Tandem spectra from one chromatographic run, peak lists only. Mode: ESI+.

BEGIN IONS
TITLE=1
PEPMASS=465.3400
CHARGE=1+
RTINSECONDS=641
392.2529 100
374.2422 43
308.1960 67
END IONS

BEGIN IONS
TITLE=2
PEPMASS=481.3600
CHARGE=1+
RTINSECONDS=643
463.4183 6
423.3866 3
421.2546 4
394.3220 72
393.3217 100
392.3263 39
END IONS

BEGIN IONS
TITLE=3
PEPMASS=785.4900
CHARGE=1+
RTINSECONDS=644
768.6793 60
767.5538 57
755.0674 23
753.7026 24
750.5741 20
727.4167 19
723.6809 21
394.3765 59
393.4016 100
392.3536 69
END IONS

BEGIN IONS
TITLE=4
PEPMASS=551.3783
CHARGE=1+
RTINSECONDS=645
533.4240 40
393.1386 3
392.2747 100
160.0551 14
142.0672 7
END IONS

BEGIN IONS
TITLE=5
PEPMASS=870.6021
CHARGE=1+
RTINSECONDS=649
853.4402 6
852.4855 6
827.3367 6
821.7612 7
810.9517 6
803.6152 28
797.6326 6
783.6667 6
772.7397 6
685.7213 100
END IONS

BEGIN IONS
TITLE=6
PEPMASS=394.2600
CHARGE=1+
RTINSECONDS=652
394.2595 36
376.2490 61
375.2426 4
374.2431 4
310.2019 100
309.1991 49
308.1964 14
END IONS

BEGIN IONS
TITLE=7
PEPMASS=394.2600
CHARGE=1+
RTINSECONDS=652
376.2930 60
375.3157 100
374.3477 4
310.2624 7
309.2398 12
308.2748 3
END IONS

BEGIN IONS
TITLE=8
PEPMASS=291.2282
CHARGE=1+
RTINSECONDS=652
291.2284 26
221.1502 100
151.0722 9
END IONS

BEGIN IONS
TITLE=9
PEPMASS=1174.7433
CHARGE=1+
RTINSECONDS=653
1157.2568 100
1145.7330 36
1144.3245 68
1132.2823 74
1081.8185 41
951.7814 55
923.1624 59
801.7822 34
794.5182 72
722.6072 42
END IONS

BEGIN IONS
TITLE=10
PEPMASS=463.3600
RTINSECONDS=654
463.3650 25
376.2582 100
308.1908 4
275.2955 3
258.9333 4
128.9526 3
102.1273 6
END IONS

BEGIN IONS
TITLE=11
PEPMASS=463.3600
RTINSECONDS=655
446.2086 31
445.3138 29
444.3472 4
431.3657 6
427.3727 4
417.4771 4
405.2872 17
403.2310 8
392.2225 4
376.2567 100
END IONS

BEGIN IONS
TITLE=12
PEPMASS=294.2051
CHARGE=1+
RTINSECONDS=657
294.2087 100
277.2163 8
276.2328 11
276.1896 7
238.1435 9
149.0588 13
140.1427 12
123.1161 7
109.1006 9
107.0846 7
END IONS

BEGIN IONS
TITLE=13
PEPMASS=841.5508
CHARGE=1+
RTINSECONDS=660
824.6067 100
823.6698 50
806.6317 25
781.4606 31
759.6357 31
754.8052 27
743.6970 27
656.7266 74
655.9034 29
450.3393 35
END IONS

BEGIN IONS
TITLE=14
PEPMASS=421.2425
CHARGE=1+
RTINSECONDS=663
403.3362 4
376.3421 44
375.3494 9
337.2054 19
320.2107 5
319.2314 100
END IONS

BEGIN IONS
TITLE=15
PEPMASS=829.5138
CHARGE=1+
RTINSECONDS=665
821.3530 22
812.6448 100
811.5382 77
799.1440 30
797.6113 39
771.4656 35
759.4719 27
742.6035 94
644.7184 24
227.2865 20
END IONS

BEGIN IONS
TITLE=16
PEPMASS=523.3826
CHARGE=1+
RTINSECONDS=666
506.3062 10
505.4000 58
491.4694 9
465.3834 20
463.3555 10
449.4194 7
394.4522 7
393.3668 9
392.3947 20
132.0914 100
END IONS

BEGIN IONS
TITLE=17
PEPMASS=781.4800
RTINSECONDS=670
781.4902 66
764.7118 61
763.5602 100
749.5374 89
738.2642 19
721.4707 25
696.4458 38
683.6890 29
392.3376 48
390.2772 73
END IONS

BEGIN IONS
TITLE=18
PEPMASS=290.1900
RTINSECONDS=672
273.1668 37
272.2186 100
271.1894 86
244.2304 8
234.1385 86
230.2076 8
227.1540 8
207.1354 15
167.1381 8
149.1135 8
END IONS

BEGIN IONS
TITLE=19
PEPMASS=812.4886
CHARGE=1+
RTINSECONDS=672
627.5295 10
605.5477 29
207.9972 100
120.9656 14
END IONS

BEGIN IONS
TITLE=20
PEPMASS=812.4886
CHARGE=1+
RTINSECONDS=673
795.3684 16
794.4653 33
780.4508 18
727.5670 13
725.6326 100
714.7356 53
645.8687 12
627.6282 69
605.7095 78
207.9671 77
END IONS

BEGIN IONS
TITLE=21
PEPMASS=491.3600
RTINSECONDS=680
392.2531 100
374.2426 22
308.1961 26
116.1067 7
100.1118 48
END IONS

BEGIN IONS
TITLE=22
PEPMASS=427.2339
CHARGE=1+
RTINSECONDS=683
410.3675 100
409.2817 75
395.2522 15
369.2687 15
367.2374 24
325.2414 17
315.1978 16
287.1556 27
269.1800 71
140.0706 25
END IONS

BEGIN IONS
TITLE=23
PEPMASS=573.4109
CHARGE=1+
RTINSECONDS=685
562.4471 24
556.4440 10
555.5350 19
541.4002 10
539.3647 40
457.3252 7
392.3144 21
384.4178 7
316.2491 6
182.1349 100
END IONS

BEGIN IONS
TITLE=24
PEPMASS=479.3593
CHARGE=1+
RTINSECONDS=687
460.6873 4
416.4187 3
392.2527 100
374.2435 38
367.2693 7
308.1962 55
270.2541 3
104.1066 5
103.1313 4
102.1276 11
END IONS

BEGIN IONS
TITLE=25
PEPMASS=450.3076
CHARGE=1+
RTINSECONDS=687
401.3000 4
392.2533 100
374.2425 30
371.0676 4
308.1961 61
283.2578 4
274.7913 4
274.1441 4
148.9459 4
91.0757 3
END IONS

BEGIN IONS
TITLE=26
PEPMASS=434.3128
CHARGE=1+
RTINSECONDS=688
376.2586 12
350.2422 100
308.1955 7
266.1853 23
102.1274 62
END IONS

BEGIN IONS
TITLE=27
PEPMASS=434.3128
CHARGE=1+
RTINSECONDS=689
417.2480 11
416.3569 16
398.4204 4
392.3267 7
376.4031 11
350.3026 100
333.3356 3
332.3599 6
END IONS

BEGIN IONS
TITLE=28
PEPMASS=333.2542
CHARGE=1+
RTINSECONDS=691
316.2635 11
315.2403 100
291.2136 10
287.2923 16
277.1896 12
275.2189 10
273.1793 9
259.2046 12
211.1239 17
149.1649 8
END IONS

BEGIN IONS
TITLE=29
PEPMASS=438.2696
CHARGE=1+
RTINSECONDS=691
400.8641 12
393.2563 100
375.2489 71
338.2296 38
337.1858 29
309.1991 61
308.1967 27
291.1919 51
148.0428 11
96.0807 15
END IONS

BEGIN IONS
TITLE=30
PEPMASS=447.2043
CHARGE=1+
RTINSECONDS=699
431.1968 8
430.3533 3
429.3330 10
415.2956 4
391.2217 100
353.2335 64
335.1512 4
297.2131 3
END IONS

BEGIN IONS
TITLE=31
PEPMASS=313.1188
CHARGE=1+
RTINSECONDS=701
295.2289 73
285.2246 13
277.2583 18
271.2302 28
267.2288 10
257.0856 100
253.2280 24
183.0793 15
175.0663 19
83.0914 40
END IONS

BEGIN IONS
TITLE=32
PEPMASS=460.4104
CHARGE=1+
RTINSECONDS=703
443.3638 4
404.2130 3
349.0127 6
348.2946 100
347.3466 7
321.2843 28
140.0824 10
END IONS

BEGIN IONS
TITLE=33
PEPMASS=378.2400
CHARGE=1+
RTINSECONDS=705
361.3075 13
360.3135 34
359.3612 10
333.3133 17
295.2488 22
294.1844 22
277.1945 9
276.2365 6
266.1854 100
210.1107 11
END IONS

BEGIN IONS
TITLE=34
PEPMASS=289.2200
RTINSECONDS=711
271.2425 100
261.2532 5
253.2122 6
243.2551 14
233.2176 6
231.2259 15
227.2318 10
215.1833 6
167.1104 13
149.0851 5
END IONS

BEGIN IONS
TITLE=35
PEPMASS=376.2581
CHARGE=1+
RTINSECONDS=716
359.2630 15
358.3171 88
320.3179 5
316.3204 12
313.1251 5
302.2135 37
293.8563 5
293.2003 100
292.2338 8
209.1551 11
END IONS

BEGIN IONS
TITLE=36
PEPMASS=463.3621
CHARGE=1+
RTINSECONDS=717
446.2544 58
445.3858 58
403.3083 19
376.3309 100
351.3608 25
350.3364 95
349.3234 91
348.3514 19
323.3177 22
322.2963 29
END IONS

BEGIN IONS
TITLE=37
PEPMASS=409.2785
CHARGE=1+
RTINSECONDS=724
392.3619 20
391.3210 100
390.3513 8
377.2574 29
373.3550 13
367.2364 8
351.3097 9
349.2639 24
335.2727 9
283.2375 11
END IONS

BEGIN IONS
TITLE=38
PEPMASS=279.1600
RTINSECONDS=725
261.1756 99
243.2353 21
233.1570 9
223.1170 12
221.1341 12
205.0053 100
195.1068 8
180.9976 9
151.1367 7
149.0145 20
END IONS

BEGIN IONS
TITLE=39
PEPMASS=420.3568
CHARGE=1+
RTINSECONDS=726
403.2621 55
402.3443 100
390.4398 12
388.2741 12
374.3650 14
364.2961 15
362.4461 15
336.2643 15
333.3428 38
281.2797 22
END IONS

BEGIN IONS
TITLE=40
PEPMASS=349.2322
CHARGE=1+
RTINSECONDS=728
332.2211 11
331.2482 100
321.2890 8
313.2315 16
303.2149 10
291.3012 9
277.3363 8
265.2478 9
247.1982 7
149.1045 17
END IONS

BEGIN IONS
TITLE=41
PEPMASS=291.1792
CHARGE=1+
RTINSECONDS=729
275.1765 18
274.1889 61
264.2775 12
246.2767 11
236.1101 100
235.1742 45
222.2010 21
221.1920 42
180.0921 17
179.1213 12
END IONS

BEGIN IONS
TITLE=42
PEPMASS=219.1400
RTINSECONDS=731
219.1371 100
201.1267 9
201.0905 2
191.1061 1
173.0955 4
149.0592 21
145.0644 1
135.0800 2
121.0280 1
97.0646 3
END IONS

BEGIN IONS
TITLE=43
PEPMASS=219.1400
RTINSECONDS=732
201.1202 81
191.1728 16
177.1504 24
163.1027 63
161.1867 15
158.9685 16
149.1133 54
145.1342 100
135.1648 21
123.1337 9
END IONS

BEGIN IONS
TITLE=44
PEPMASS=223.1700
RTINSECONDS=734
205.1657 68
181.1298 8
179.1533 6
177.0928 14
167.0612 70
166.0231 100
165.0605 49
153.0875 23
139.1280 9
123.1607 7
END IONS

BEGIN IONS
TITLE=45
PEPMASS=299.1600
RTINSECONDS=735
282.3109 22
281.2337 100
271.1509 38
257.2089 13
241.2168 19
239.2466 31
225.1339 15
199.0772 13
197.1193 18
177.1314 14
END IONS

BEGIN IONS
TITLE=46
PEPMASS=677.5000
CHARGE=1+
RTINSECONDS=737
677.5052 97
645.4785 15
643.4995 5
572.4623 7
565.3819 5
564.3850 5
556.4673 5
538.3698 12
474.3902 25
140.1429 100
END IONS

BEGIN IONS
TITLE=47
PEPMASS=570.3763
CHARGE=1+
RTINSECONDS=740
553.4230 100
552.4099 69
538.4800 21
535.3992 19
526.0683 35
512.3405 23
510.2587 29
392.2823 17
356.3563 14
195.0829 15
END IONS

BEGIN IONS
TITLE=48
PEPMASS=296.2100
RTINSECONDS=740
279.8900 4
279.2083 100
278.2644 48
268.3278 4
240.1983 4
239.2220 5
238.1890 5
224.1871 3
223.1667 40
222.1365 23
END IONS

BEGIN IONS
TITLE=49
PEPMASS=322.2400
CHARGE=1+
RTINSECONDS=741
305.1313 20
304.2394 100
303.2608 19
291.2349 9
280.2984 8
264.3162 12
262.9610 14
221.2247 7
212.2426 8
195.1672 9
END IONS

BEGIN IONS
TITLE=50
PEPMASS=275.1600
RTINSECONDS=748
257.1874 100
247.2277 19
233.1352 23
229.1945 31
219.0980 27
217.2179 9
215.2211 14
205.1517 12
191.1229 12
153.0659 14
END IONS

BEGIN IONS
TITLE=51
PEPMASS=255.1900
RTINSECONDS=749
237.1699 100
219.1801 76
209.1613 15
195.0957 64
191.1560 12
151.0791 22
137.1111 9
127.1018 11
123.0763 11
109.0971 13
END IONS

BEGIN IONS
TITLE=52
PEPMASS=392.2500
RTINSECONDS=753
392.2528 53
374.2426 50
308.1961 100
307.1841 9
END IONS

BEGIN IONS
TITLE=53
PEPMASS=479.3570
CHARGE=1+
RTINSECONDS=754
462.3125 5
461.4123 11
460.7346 5
421.3011 5
419.2033 7
392.2734 100
391.4337 3
367.2961 3
366.3039 6
365.1797 4
END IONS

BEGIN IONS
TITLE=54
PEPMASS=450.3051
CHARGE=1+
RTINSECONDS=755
433.4324 20
432.3480 100
394.0262 9
392.3218 92
390.3047 9
376.3689 9
366.2842 13
348.2909 37
337.1104 16
310.3472 6
END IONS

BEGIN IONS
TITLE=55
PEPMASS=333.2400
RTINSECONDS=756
315.2041 100
297.2970 11
291.2066 6
287.2313 8
277.1062 7
275.1348 7
273.1916 19
263.2367 16
255.2151 21
211.1360 9
END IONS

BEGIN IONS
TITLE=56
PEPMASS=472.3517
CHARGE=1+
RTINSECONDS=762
463.6745 29
455.4312 100
454.3165 83
437.3436 17
428.4976 9
414.3813 15
412.4283 23
409.4913 10
387.2760 12
196.2456 27
END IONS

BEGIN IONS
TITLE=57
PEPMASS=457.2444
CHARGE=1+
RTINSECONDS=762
457.2392 100
411.2865 88
325.2331 56
299.1617 59
246.1307 46
149.0607 63
140.1433 58
123.0797 49
120.0570 45
102.0913 81
END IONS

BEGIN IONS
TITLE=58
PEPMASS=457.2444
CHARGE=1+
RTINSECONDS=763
440.2031 38
439.2432 100
425.2888 20
421.3080 17
411.2245 19
399.3743 15
397.2378 44
335.2081 15
325.2420 16
299.2052 17
END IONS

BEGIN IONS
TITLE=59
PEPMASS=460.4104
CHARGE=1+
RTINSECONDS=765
443.3172 5
442.3633 6
404.2422 11
388.2976 7
349.1734 5
348.3221 100
347.3528 6
321.3079 30
140.1189 12
END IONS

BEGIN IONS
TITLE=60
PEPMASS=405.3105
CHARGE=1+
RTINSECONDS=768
388.3460 3
387.3668 27
373.3049 3
349.1731 26
347.3339 5
345.2049 4
330.2987 4
170.1746 100
169.1445 30
155.1296 5
END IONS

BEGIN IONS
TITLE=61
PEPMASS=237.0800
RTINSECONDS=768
237.0824 4
195.0354 100
152.9885 4
134.9781 11
116.9677 99
END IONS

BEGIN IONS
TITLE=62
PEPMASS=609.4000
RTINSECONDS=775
601.0118 100
592.5222 42
591.5668 6
355.0625 15
227.1726 17
END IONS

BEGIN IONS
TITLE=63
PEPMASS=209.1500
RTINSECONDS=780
191.1289 100
167.0697 14
165.1702 10
163.0601 12
153.0798 10
152.0971 14
151.1458 12
148.9978 15
139.1622 9
135.0927 9
END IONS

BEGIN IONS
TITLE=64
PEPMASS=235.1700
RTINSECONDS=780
235.1685 100
217.1942 1
179.1061 3
178.1220 1
178.0936 1
165.0905 1
END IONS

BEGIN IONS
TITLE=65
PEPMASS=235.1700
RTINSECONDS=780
217.1403 100
193.1731 11
179.0368 44
178.1469 18
175.1769 10
165.0449 22
161.1295 8
151.0706 12
149.0393 14
135.0270 10
END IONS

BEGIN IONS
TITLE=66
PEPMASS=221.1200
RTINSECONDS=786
221.1166 100
203.1062 3
193.1217 2
179.1062 17
177.1270 6
165.0542 29
161.0957 2
151.0750 24
149.0957 22
118.9834 2
END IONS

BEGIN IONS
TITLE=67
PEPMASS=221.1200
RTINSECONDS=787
203.1675 44
193.1120 3
179.1531 14
177.1452 15
165.0998 100
163.1332 7
161.0751 3
151.1027 23
149.1087 30
137.1700 3
END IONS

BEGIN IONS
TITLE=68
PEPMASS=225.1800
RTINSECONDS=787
208.1659 14
207.1624 100
189.1528 12
179.1438 72
151.0673 21
141.0571 12
137.0966 20
127.0377 18
123.0886 61
109.0727 24
END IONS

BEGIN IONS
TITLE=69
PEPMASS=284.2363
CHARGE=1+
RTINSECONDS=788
267.1861 61
266.1995 100
265.2294 15
256.2607 97
248.1392 14
242.2938 8
238.1942 10
226.2188 8
224.1119 15
154.1815 10
END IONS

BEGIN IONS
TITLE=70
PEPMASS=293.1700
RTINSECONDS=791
275.1995 100
249.2718 18
247.2798 16
237.1700 34
236.2217 22
233.1153 18
221.2508 25
149.0971 40
127.0225 35
109.0885 64
END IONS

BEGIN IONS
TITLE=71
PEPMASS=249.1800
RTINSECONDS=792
230.1615 6
193.1217 100
179.1057 5
179.0972 5
178.0938 18
177.0904 8
175.1112 7
151.0748 7
149.0957 5
135.0800 10
END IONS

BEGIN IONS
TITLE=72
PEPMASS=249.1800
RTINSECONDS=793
231.1917 59
193.1414 100
192.1400 10
189.1347 8
179.0838 13
178.2159 8
176.0884 8
175.0854 8
135.0714 7
132.1148 10
END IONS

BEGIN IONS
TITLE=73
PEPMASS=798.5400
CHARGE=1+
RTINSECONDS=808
278.2185 43
277.2153 48
234.1923 31
233.1892 39
177.1114 20
165.0904 18
147.0799 16
134.0888 25
133.0854 100
121.0644 20
END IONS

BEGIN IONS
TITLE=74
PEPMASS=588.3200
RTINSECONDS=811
571.2943 100
421.2268 6
327.1848 11
326.1820 13
325.1789 7
287.1537 8
286.1510 13
285.1473 9
136.0833 18
135.0799 33
END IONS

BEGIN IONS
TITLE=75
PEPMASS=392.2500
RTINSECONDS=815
392.2463 73
374.2426 46
308.1968 100
307.1837 30
306.1807 11
290.1817 6
171.1448 3
170.1410 7
END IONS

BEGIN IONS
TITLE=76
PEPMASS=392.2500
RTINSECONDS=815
374.3174 100
308.2500 25
307.2599 18
306.2261 5
290.2260 4
289.2284 5
170.1583 3
END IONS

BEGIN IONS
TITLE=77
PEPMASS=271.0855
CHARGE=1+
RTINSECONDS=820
253.2714 100
252.2732 16
243.2790 19
229.2000 17
225.2674 24
215.1520 27
213.2357 8
211.1552 9
205.2363 8
191.2008 14
END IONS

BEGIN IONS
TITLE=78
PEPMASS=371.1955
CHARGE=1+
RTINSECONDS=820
325.1434 8
315.1350 15
310.9958 8
271.1233 7
268.9492 6
268.2618 5
255.1196 6
195.0354 100
149.0587 5
116.9676 20
END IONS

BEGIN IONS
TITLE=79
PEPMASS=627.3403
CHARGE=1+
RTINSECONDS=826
618.7019 47
616.4004 40
610.6035 33
609.5589 100
569.4377 26
567.5145 47
553.4745 43
527.3199 31
515.4349 69
326.3129 85
END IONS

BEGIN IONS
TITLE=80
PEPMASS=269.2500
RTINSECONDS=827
251.1738 71
233.2308 100
223.1535 13
191.1063 22
163.1277 14
155.0789 10
137.1077 26
127.0703 31
123.0640 31
109.0797 33
END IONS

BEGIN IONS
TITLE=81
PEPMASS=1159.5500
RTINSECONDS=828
1141.7394 100
1133.4001 26
1110.5648 29
1099.4969 27
1057.7765 30
983.6418 29
937.4977 27
920.5868 27
737.7535 29
591.3947 76
END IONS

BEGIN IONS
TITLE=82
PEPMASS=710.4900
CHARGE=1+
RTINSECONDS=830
279.2205 23
278.2183 39
277.2157 41
234.1924 26
233.1894 25
177.1109 15
165.0911 16
134.0886 30
133.0854 100
90.0628 18
END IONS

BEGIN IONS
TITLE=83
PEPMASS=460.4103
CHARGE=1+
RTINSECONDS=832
443.2998 17
442.2748 17
404.2680 18
403.2993 7
348.3542 100
347.3813 9
321.3207 37
227.2272 3
140.1357 10
END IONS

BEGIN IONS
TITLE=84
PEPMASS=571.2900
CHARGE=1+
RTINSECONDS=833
327.1850 9
326.1820 16
325.1787 8
287.1533 8
286.1510 17
285.1476 11
173.0957 8
136.0833 48
135.0800 100
133.0645 9
END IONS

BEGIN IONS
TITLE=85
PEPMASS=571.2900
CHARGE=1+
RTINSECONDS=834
328.2305 55
327.2417 60
326.2420 100
325.2210 63
287.1458 36
286.1662 96
285.1650 75
266.1694 27
265.1746 27
135.0226 57
END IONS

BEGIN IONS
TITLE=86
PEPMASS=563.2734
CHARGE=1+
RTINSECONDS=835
555.0070 24
554.4046 49
546.3435 51
545.4009 100
544.4883 34
531.3541 29
527.2793 35
505.4575 34
503.3948 31
450.4178 20
END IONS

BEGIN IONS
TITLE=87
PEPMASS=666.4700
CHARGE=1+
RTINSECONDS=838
582.3825 15
279.2217 31
278.2183 54
277.2156 44
234.1928 29
233.1897 29
177.1116 25
165.0904 20
134.0888 32
133.0855 100
END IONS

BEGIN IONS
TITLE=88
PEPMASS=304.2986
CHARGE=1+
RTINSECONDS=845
286.3459 40
276.2449 8
258.2452 14
256.3175 21
234.1259 42
233.1570 32
230.2135 8
220.1502 10
212.2480 100
91.1084 25
END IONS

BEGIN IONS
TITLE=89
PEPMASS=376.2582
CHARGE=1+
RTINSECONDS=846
359.2773 38
358.3105 100
341.2655 8
340.4037 10
334.2498 9
316.3775 8
302.2347 38
293.1981 57
292.2477 20
209.1595 9
END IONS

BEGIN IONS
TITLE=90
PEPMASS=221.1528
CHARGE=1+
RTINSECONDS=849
203.1576 100
177.2001 8
175.2068 5
165.0728 30
161.1854 8
151.1447 25
147.1572 7
109.0941 5
81.0791 15
71.1010 6
END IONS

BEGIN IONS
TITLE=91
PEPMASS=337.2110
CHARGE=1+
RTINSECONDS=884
319.3544 100
309.2852 6
301.3227 25
281.1056 12
279.2686 6
263.2145 7
209.1693 10
191.1966 7
177.1776 8
151.0355 7
END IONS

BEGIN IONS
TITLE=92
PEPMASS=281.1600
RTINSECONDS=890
264.2998 10
263.2595 100
245.2469 23
235.2636 8
207.0924 77
206.1354 46
205.0801 22
151.0434 13
150.0201 9
149.0486 10
END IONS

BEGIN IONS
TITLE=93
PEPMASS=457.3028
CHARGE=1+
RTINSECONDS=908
440.3969 8
439.3690 28
438.4224 5
425.3236 5
421.4396 4
399.2927 100
397.3989 8
385.4162 8
383.4383 4
368.0223 4
END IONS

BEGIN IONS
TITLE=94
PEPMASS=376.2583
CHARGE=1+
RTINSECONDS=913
359.0686 20
358.3276 100
357.3519 5
341.2914 3
340.3948 3
302.3234 7
293.2254 22
98.1219 8
END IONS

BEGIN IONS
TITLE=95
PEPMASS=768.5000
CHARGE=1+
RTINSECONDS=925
751.6149 100
750.6034 64
639.4761 24
322.2842 22
321.2828 19
279.1914 24
278.2457 44
277.2355 54
236.1209 24
235.1136 36
END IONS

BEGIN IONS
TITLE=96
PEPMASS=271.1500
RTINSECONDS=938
253.2139 10
227.1716 9
209.1168 52
183.1198 18
177.0884 37
165.0752 100
133.0540 29
121.0515 10
89.0775 28
END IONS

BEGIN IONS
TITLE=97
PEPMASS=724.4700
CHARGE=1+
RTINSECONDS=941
278.2184 8
277.2152 9
234.1923 10
233.1890 13
165.0902 5
147.0798 6
147.0646 6
121.0643 9
104.0419 15
103.0386 100
END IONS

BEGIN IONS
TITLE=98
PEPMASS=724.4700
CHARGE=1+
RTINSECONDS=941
707.5675 35
706.5759 100
594.4280 28
322.3026 20
321.2839 20
279.1793 24
278.2432 39
277.2438 34
236.1223 18
235.1241 42
END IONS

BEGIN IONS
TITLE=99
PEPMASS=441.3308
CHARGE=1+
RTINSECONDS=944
424.3884 54
423.3864 100
422.7186 9
409.2578 13
399.3696 9
385.3100 10
383.3177 11
381.2785 30
367.3279 10
321.3462 12
END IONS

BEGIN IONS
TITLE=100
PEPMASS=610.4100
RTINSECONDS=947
593.4828 100
592.5722 4
355.0566 26
227.1380 18
END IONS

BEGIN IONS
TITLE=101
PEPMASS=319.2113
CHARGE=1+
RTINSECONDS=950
301.2359 33
263.1107 100
261.2352 5
207.0444 23
197.8297 4
197.1322 53
165.0874 6
151.1844 3
149.1609 5
137.0818 9
END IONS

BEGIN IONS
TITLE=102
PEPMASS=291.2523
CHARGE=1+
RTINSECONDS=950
273.1841 100
245.1891 38
207.1008 15
203.1059 27
193.0854 13
191.1060 12
189.0903 21
151.0959 22
149.0591 15
133.0855 16
END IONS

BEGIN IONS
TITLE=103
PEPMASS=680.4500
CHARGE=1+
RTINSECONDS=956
578.3488 10
495.2767 9
278.2184 15
277.2156 13
233.1892 8
147.0647 8
121.0645 8
105.0428 8
104.0420 22
103.0387 100
END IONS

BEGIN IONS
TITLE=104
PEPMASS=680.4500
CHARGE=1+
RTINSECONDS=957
663.4943 82
662.5076 100
551.4448 30
550.3521 44
322.2350 31
279.1739 34
278.2011 41
277.2040 44
236.0778 27
235.1044 53
END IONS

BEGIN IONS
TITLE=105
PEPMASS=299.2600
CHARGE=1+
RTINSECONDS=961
282.2375 91
281.2159 100
271.2548 58
263.2287 18
257.1805 27
253.3160 15
243.2143 20
239.2434 16
215.2340 18
199.1270 20
END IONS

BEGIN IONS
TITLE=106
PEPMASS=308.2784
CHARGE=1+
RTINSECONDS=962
291.3586 100
290.3112 67
276.3190 5
272.2791 5
236.2702 5
235.0670 5
225.0900 5
224.2360 5
207.2102 5
179.1543 5
END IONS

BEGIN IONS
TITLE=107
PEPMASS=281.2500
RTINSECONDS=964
264.1411 6
263.2281 100
245.2370 28
225.1170 11
224.2109 6
223.1643 15
207.0740 12
181.1654 7
179.1348 6
123.0640 7
END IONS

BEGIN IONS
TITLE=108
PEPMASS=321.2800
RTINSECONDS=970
303.3030 100
285.2966 16
277.1625 8
261.2122 10
235.1913 11
233.0725 9
193.1968 8
179.2054 7
151.0864 9
149.0610 8
END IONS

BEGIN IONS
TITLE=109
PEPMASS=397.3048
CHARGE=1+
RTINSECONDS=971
379.3657 100
365.2710 25
361.3768 14
351.3188 17
341.2485 13
337.3680 24
323.2921 13
309.3228 11
271.2163 10
257.2145 8
END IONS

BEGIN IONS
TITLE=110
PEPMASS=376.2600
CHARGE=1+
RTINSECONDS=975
359.2339 36
358.2822 100
340.3601 6
330.3796 9
320.2338 11
302.3145 19
293.1944 38
292.3036 8
252.1923 10
234.2096 6
END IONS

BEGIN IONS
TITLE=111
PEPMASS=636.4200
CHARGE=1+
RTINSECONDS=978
279.2216 10
278.2184 14
277.2155 14
234.1925 9
233.1890 10
165.0904 8
147.0646 8
105.0428 11
104.0420 21
103.0387 100
END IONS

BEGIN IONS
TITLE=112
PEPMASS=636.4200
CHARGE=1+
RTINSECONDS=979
619.5023 100
618.5677 23
516.3486 23
507.3186 53
506.3522 27
279.1842 27
278.1867 27
277.1978 27
236.0974 19
235.0763 26
END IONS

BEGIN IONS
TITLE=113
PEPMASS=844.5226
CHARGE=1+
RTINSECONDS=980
827.6553 34
826.7748 4
659.7351 14
531.4070 5
487.3925 6
227.8071 6
227.1908 100
END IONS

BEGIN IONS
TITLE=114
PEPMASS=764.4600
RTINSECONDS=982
729.4331 100
728.3090 5
687.4020 4
385.0369 9
271.1125 37
157.0115 23
END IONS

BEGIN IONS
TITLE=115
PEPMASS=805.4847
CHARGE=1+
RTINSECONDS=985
780.0663 43
610.3917 50
589.5603 43
459.7928 41
358.8449 42
297.9307 44
279.7431 51
227.1996 100
115.9752 43
107.9187 52
END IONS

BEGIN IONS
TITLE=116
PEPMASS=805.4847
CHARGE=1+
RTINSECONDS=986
789.5358 40
788.5846 83
787.5256 100
745.4166 69
717.7714 29
665.8484 28
625.4833 38
620.6538 49
619.5731 28
507.4848 43
END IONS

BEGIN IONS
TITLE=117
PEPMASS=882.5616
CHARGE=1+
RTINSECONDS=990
865.7332 30
750.6599 99
731.6997 44
699.4868 55
668.5540 59
581.4662 100
499.4432 39
467.4235 63
385.3170 50
298.2230 39
END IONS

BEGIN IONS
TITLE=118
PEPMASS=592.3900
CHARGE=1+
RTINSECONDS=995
279.2205 6
278.2181 8
277.2159 9
234.1922 9
233.1889 11
165.0903 7
121.0643 10
105.0427 10
104.0419 20
103.0386 100
END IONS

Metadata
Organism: Homo sapiens
Acquired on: LTQ Orbitrap Velos
Preparation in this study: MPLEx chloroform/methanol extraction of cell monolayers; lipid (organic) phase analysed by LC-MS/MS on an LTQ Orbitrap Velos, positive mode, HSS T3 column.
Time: 24 h
Method: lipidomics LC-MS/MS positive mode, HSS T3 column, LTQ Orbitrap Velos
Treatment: icMERS-CoV infection
Material: primary human airway epithelial cells
Data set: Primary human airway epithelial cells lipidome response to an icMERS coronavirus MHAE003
